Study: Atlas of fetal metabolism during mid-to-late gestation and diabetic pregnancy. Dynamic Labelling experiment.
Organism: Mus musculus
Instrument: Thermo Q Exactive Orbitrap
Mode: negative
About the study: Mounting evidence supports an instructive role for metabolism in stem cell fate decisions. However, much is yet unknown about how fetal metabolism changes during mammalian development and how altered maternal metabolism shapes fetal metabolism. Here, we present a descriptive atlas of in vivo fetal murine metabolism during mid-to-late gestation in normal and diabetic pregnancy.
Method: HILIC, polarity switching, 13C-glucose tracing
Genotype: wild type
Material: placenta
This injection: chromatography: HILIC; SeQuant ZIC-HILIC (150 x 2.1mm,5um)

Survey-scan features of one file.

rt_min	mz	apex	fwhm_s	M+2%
15.10	203.092	6.3e3	20	-
15.16	156.954	1.9e4	258	-
15.16	258.902	8.7e3	43	-
15.16	133.059	8.6e3	43	-
15.16	426.857	8.1e3	70	-
15.16	173.969	7.7e3	50	-
15.16	97.028	7.5e3	43	-
15.16	194.914	6.8e3	43	-
15.21	290.887	9.7e3	130	-
15.21	461.061	8.7e3	63	-
15.21	604.763	7.4e3	50	-
15.27	199.006	1.4e4	774	-
15.27	177.091	1.1e4	659	-
15.27	306.921	1.1e4	232	-
15.27	454.837	7.8e3	43	-
15.33	520.807	1.4e4	324	-
15.33	675.900	1.1e4	100	-
15.33	305.215	8.6e3	232	-
15.33	358.847	8.3e3	47	-
15.33	582.781	7.7e3	64	-
15.38	122.031	8.1e3	153	-
15.38	292.191	8.1e3	30	-
15.38	191.093	7.6e3	30	-
15.43	123.901	1.0e4	70	-
15.43	233.923	8.9e3	63	-
15.55	542.790	1.3e4	249	-
15.55	461.158	9.2e3	47	-
15.60	166.060	3.1e4	350	-
15.60	297.243	9.2e3	30	-
15.66	246.897	9.3e3	47	-
15.66	105.054	8.8e3	172	-
15.66	116.078	8.2e3	63	-
15.66	149.034	7.1e3	30	-
15.71	220.917	8.5e3	50	-
15.71	128.070	8.2e3	30	-
15.77	478.807	9.9e3	80	-
15.83	196.928	1.0e4	53	-
15.83	286.890	8.8e3	47	-
15.83	162.030	8.4e3	30	-
15.83	155.045	7.1e3	20	-
15.88	448.836	1.3e4	285	-
15.88	208.933	1.2e4	60	-
15.88	116.932	1.0e4	176	-
15.88	552.799	9.7e3	43	-
15.88	215.092	8.8e3	57	-
15.88	436.841	7.7e3	30	-
15.88	219.939	6.6e3	30	-
16.00	385.859	1.2e4	255	-
16.00	246.056	1.1e4	67	-
16.05	153.091	8.0e3	97	-
16.05	163.111	7.1e3	23	-
16.10	134.893	3.5e4	67	-
16.10	136.890	1.2e4	57	-
16.10	234.932	1.0e4	216	-
16.10	200.173	7.0e3	40	-
16.16	342.871	2.6e4	533	-
16.16	498.798	1.5e4	347	-
16.16	460.842	1.3e4	354	-
16.16	207.138	7.3e3	30	-
16.22	417.178	7.6e3	40	-
16.27	386.846	9.0e3	40	-
16.27	630.777	6.3e3	20	-
16.38	166.047	1.3e4	40	-
16.44	166.060	3.3e4	73	-
16.44	116.931	9.8e3	163	-
16.44	228.204	6.9e3	26	-
16.49	476.817	2.3e4	380	-
16.49	183.066	8.6e3	116	-
16.49	235.181	8.1e3	33	-
16.49	94.995	7.8e3	27	-
16.55	376.859	8.5e4	530	-
16.55	392.833	2.1e4	480	-
16.55	326.187	1.9e4	863	-
16.55	415.844	1.0e4	40	-
16.55	366.046	6.9e3	20	-
16.55	211.133	6.6e3	30	-
16.60	117.066	9.2e3	405	-
16.60	338.863	8.7e3	67	-
16.60	192.102	7.0e3	37	-
16.66	296.907	8.3e3	87	-
16.71	139.075	7.1e3	50	-
16.83	442.830	1.2e4	328	-
16.88	377.858	1.6e4	510	-
16.88	437.825	1.0e4	153	-
16.88	114.950	7.6e3	53	-
16.93	337.866	1.7e4	491	-
16.93	295.910	7.9e3	20	-
16.93	132.019	7.8e3	40	-
16.93	180.077	7.8e3	30	-
16.99	386.181	8.8e3	63	-
17.04	436.825	3.5e4	510	-
17.10	166.060	3.5e4	23	-
17.10	203.092	1.0e4	80	-
17.10	147.055	8.1e3	46	-
17.10	416.831	7.8e3	43	-
17.10	90.008	7.5e3	33	-
17.15	184.937	2.3e4	517	-
17.15	166.046	1.7e4	140	-
17.15	370.851	1.4e4	464	-
17.15	109.028	8.9e3	156	-
17.15	124.006	6.7e3	27	-
17.21	186.932	9.0e3	173	-
17.21	292.874	8.4e3	79	-
17.21	128.070	8.1e3	23	-
17.27	356.865	1.4e4	308	-
17.27	397.837	8.8e3	33	-
17.27	574.781	8.5e3	20	-
17.27	185.963	8.2e3	70	-
17.27	212.092	7.9e3	40	-
17.32	461.159	8.1e3	73	-
17.38	174.966	9.6e3	53	-
17.44	122.034	6.0e4	153	-
17.49	166.060	3.4e4	13	-
17.49	398.839	1.3e4	212	-
17.49	295.910	9.1e3	49	-
17.49	226.108	8.5e3	116	-
17.55	156.907	1.6e4	76	-
17.55	393.861	8.2e3	43	-
17.60	172.991	7.5e3	39	-
17.60	154.049	7.4e3	26	-
17.66	162.956	2.3e4	66	-
17.66	146.986	1.1e4	672	-
17.66	281.248	1.0e4	72	-
17.77	336.867	9.5e4	510	-
17.77	215.092	1.0e4	112	-
17.77	415.843	8.1e3	56	-
17.82	166.060	4.1e4	49	-
17.82	116.078	8.5e3	79	-
17.82	386.181	8.1e3	23	-
17.88	177.040	9.7e3	57	-
17.88	105.054	9.3e3	126	-
17.88	130.086	8.9e3	20	-
17.88	305.215	8.7e3	30	-
17.98	119.060	1.1e4	95	-
17.98	461.159	8.4e3	30	-
18.09	397.837	8.3e3	23	-
18.09	128.070	8.3e3	62	-
18.15	306.921	1.2e4	76	-
18.15	246.056	8.7e3	43	-
18.20	166.047	1.3e4	20	-
18.20	131.070	1.3e4	603	-
18.20	343.870	8.9e3	29	-
18.31	136.890	9.3e3	56	-
18.37	134.893	2.8e4	79	-
18.37	156.955	1.0e4	141	-
18.37	233.936	9.8e3	109	-
18.37	116.070	8.8e3	39	-
18.37	139.075	8.1e3	33	-
18.42	153.066	4.0e4	33	-
18.48	398.839	1.0e4	52	-
18.48	297.243	9.0e3	39	-
18.53	248.079	8.5e3	26	-
18.53	295.910	6.9e3	20	-
18.59	436.838	1.0e4	105	-
18.64	347.857	9.0e3	20	-
18.64	260.128	8.8e3	82	-
18.69	118.008	1.3e5	477	-
18.69	85.003	8.2e3	20	-
18.75	149.059	1.1e4	49	-
18.75	338.863	9.9e3	66	-
18.75	219.088	9.5e3	23	-
18.75	116.931	9.1e3	56	-
18.75	542.790	8.4e3	66	-
18.75	274.918	8.2e3	52	-
18.75	161.082	7.9e3	56	-
18.75	242.103	7.4e3	26	-
18.80	276.900	5.0e4	513	-
18.80	305.215	9.7e3	23	-
18.86	358.847	1.3e4	175	-
18.86	71.012	8.2e3	52	-
18.91	156.943	8.7e3	62	-
18.97	136.947	2.5e4	467	-
18.97	496.804	1.2e4	49	-
18.97	253.085	9.3e3	52	-
19.02	94.995	1.1e4	112	-
19.02	220.948	8.3e3	46	-
19.08	160.891	1.1e4	66	-
19.08	153.091	9.2e3	144	-
19.13	294.911	7.7e4	520	-
19.13	470.851	1.5e4	288	-
19.13	186.932	8.1e3	46	-
19.19	474.822	9.8e3	56	-
19.19	652.759	8.4e3	145	-
19.24	281.248	1.7e4	20	-
19.24	461.158	8.2e3	39	-
19.29	315.884	3.0e4	464	-
19.35	392.862	4.0e4	474	-
19.35	156.947	1.3e4	389	-
19.40	412.861	1.2e4	286	-
19.40	84.027	8.3e3	23	-
19.46	407.900	3.2e4	243	-
19.46	392.875	2.1e4	321	-
19.46	198.965	1.3e4	331	-
19.46	192.915	9.0e3	39	-
19.51	111.936	1.2e4	454	-
19.51	131.070	9.8e3	65	-
19.51	248.079	8.6e3	36	-
19.57	329.923	4.7e4	387	-
19.57	330.859	1.4e4	355	-
19.57	525.971	1.4e4	279	-
19.57	262.144	1.1e4	214	-
19.62	296.874	1.9e4	474	-
19.62	221.067	8.5e3	20	-
19.68	354.877	7.5e4	507	-
19.68	414.844	3.8e4	497	-
19.68	232.948	3.7e4	341	-
19.68	488.862	2.7e4	331	-
19.68	566.839	2.4e4	341	-
19.68	270.893	1.9e4	351	-
19.68	256.915	1.9e4	461	-
19.68	552.799	1.7e4	357	-
19.68	312.903	1.7e4	362	-
19.68	276.925	1.7e4	377	-
19.68	430.859	1.5e4	304	-
19.68	354.902	1.5e4	378	-
19.68	204.088	1.0e4	75	-
19.68	310.885	9.7e3	187	-
19.68	234.932	9.6e3	46	-
19.68	444.024	8.9e3	42	-
19.68	253.085	8.6e3	13	-
19.68	123.044	7.5e3	16	-
19.73	410.885	2.0e4	317	-
19.73	125.096	1.1e4	196	-
19.73	292.874	9.6e3	52	-
19.73	230.067	7.8e3	20	-
19.78	330.920	3.0e4	364	-
19.78	492.833	2.3e4	361	-
19.78	408.899	1.9e4	229	-
19.78	316.882	1.8e4	417	-
19.78	507.961	1.4e4	391	-
19.78	436.838	1.0e4	49	-
19.78	71.012	9.3e3	42	-
19.84	310.913	2.9e4	451	-
19.84	448.869	2.5e4	318	-
19.84	155.958	2.3e4	400	-
19.84	334.884	1.5e4	451	-
19.84	630.776	1.4e4	331	-
19.84	356.865	1.1e4	153	-
19.89	352.882	2.3e4	245	-
19.89	214.925	2.0e4	367	-
19.89	156.955	1.5e4	215	-
19.89	214.938	1.1e4	314	-
19.89	526.846	1.1e4	108	-
19.89	166.956	1.0e4	20	-
19.89	149.059	1.0e4	39	-
19.95	251.946	3.5e4	387	-
19.95	332.895	2.7e4	447	-
19.95	547.953	2.1e4	457	-
19.95	388.890	1.7e4	354	-
19.95	161.082	1.1e4	49	-
20.00	292.915	4.6e4	328	-
20.00	162.956	4.3e4	212	-
20.00	352.841	1.2e4	327	-
20.00	192.022	1.0e4	55	-
20.00	118.931	8.4e3	42	-
20.06	520.807	9.9e3	49	-
20.11	370.892	2.7e4	278	-
20.11	252.944	2.5e4	371	-
20.11	274.918	1.2e4	202	-
20.16	232.936	9.8e4	421	-
20.16	156.102	8.5e3	33	-
20.22	96.991	1.1e4	62	-
20.27	154.971	9.9e4	337	-
20.27	160.891	8.6e3	29	-
20.27	242.103	8.5e3	23	-
20.33	137.054	1.1e4	52	-
20.38	233.936	1.2e4	104	-
20.38	226.107	9.5e3	108	-
20.44	166.046	1.8e4	263	-
20.44	169.060	1.1e4	42	-
20.44	161.082	8.4e3	16	-
20.44	460.842	8.3e3	32	-
20.49	310.885	8.6e3	19	-
20.54	134.893	2.0e4	88	-
20.54	149.059	1.0e4	105	-
20.54	260.128	9.6e3	23	-
20.54	398.839	9.3e3	69	-
20.60	126.066	9.2e3	39	-
20.70	253.085	1.2e4	62	-
20.70	153.091	9.0e3	45	-
20.70	206.067	7.6e3	20	-
20.76	254.930	3.9e4	341	-
20.76	139.075	1.0e4	49	-
20.76	297.046	9.7e3	33	-
20.87	177.091	1.0e4	75	-
20.93	350.869	1.1e4	53	-
20.93	158.046	9.7e3	26	-
20.98	94.982	1.3e4	20	-
20.98	99.027	1.1e4	39	-
20.98	496.804	1.0e4	39	-
21.04	255.918	2.9e4	484	-
21.04	354.890	1.3e4	297	-
21.04	298.913	1.1e4	36	-
21.04	306.921	9.4e3	49	-
21.09	233.936	9.3e3	43	-
21.14	321.010	1.2e4	33	-
21.14	400.866	1.1e4	62	-
21.14	192.040	1.0e4	26	-
21.20	569.935	1.4e4	507	-
21.20	226.072	1.0e4	121	-
21.20	520.807	8.9e3	26	-
21.25	166.047	1.2e4	20	-
21.25	122.071	1.0e4	55	-
21.25	106.048	9.5e3	92	-
21.31	314.897	1.3e4	255	-
21.31	220.083	9.7e3	16	-
21.36	414.856	1.9e4	357	-
21.36	174.953	1.1e4	56	-
21.42	169.122	1.1e4	26	-
21.42	166.956	9.9e3	62	-
21.47	96.996	2.1e4	377	-
21.47	139.937	9.6e3	30	-
21.52	469.976	2.1e4	400	-
21.52	161.082	1.1e4	65	-
21.52	156.907	8.3e3	26	-
21.58	332.907	2.2e4	327	-
21.58	173.969	1.8e4	351	-
21.58	436.838	1.2e4	69	-
21.58	514.815	1.1e4	301	-
21.63	194.963	3.4e4	360	-
21.63	174.966	1.2e4	248	-
21.63	226.108	1.0e4	72	-
21.63	139.075	9.3e3	30	-
21.69	166.046	1.9e4	66	-
21.75	229.071	1.1e4	88	-
21.75	178.053	1.0e4	65	-
21.75	144.019	1.0e4	36	-
21.75	206.056	9.6e3	29	-
21.80	220.083	1.1e4	36	-
21.85	288.069	3.1e4	357	-
21.85	94.008	2.3e4	264	-
21.85	253.085	1.1e4	65	-
21.91	366.046	1.4e4	331	-
21.91	146.986	1.1e4	33	-
21.96	355.097	1.8e4	592	-
21.96	238.869	9.5e3	32	-
22.02	447.995	3.2e4	391	-
22.02	156.102	1.0e4	65	-
22.02	118.003	1.0e4	69	-
22.12	71.012	1.2e4	52	-
22.18	173.082	2.2e4	347	-
22.18	525.971	1.3e4	59	-
22.18	196.097	1.0e4	33	-
22.23	388.028	1.8e4	351	-
22.23	377.141	1.6e4	281	-
22.23	262.144	1.3e4	140	-
22.40	240.142	1.8e4	291	-
22.45	114.950	1.8e4	216	-
22.45	514.815	8.9e3	13	-
22.50	234.956	1.8e4	354	-
22.56	234.944	6.8e4	470	-
22.56	416.852	2.5e4	179	-
22.56	294.923	2.2e4	367	-
22.56	294.178	1.1e4	19	-
22.61	316.892	5.4e4	464	-
22.61	216.933	2.1e4	474	-
22.61	129.065	1.1e4	16	-
22.61	398.839	1.1e4	29	-
22.61	92.033	1.0e4	29	-
22.61	151.013	1.0e4	39	-
22.67	134.984	5.4e4	474	-
22.67	382.864	5.0e4	29	-
22.67	200.956	4.9e4	217	-
22.67	300.916	3.5e4	39	-
22.67	482.823	3.0e4	29	-
22.67	84.008	2.8e4	148	-
22.67	343.869	2.3e4	16	-
22.67	340.908	2.1e4	23	-
22.67	274.936	1.2e4	19	-
22.72	100.003	5.7e4	144	-
22.72	240.949	4.3e4	30	-
22.72	121.064	1.5e4	108	-
22.72	588.787	1.3e4	13	-
22.72	363.865	1.3e4	16	-
22.72	96.019	1.2e4	71	-
22.72	126.038	1.2e4	16	-
22.77	266.928	5.7e4	39	-
22.77	120.995	4.7e4	49	-
22.77	310.877	4.5e4	36	-
22.77	355.877	3.3e4	30	-
22.77	448.835	2.8e4	36	-
22.77	127.013	2.8e4	121	-
22.77	406.880	2.6e4	19	-
22.77	280.941	2.4e4	19	-
22.77	230.067	1.5e4	170	-
22.77	366.887	1.5e4	20	-
22.77	396.850	1.4e4	23	-
22.83	306.921	4.9e4	23	-
22.83	416.839	4.7e4	16	-
22.83	350.869	4.7e4	33	-
22.83	372.892	4.3e4	23	-
22.83	116.034	2.7e4	193	-
22.83	488.827	2.5e4	33	-
22.83	438.864	2.4e4	13	-
22.83	94.003	2.3e4	78	-
22.83	139.013	2.2e4	128	-
22.83	452.835	1.8e4	13	-
22.83	115.013	1.7e4	124	-
22.83	169.060	1.6e4	124	-
22.83	168.065	1.2e4	110	-
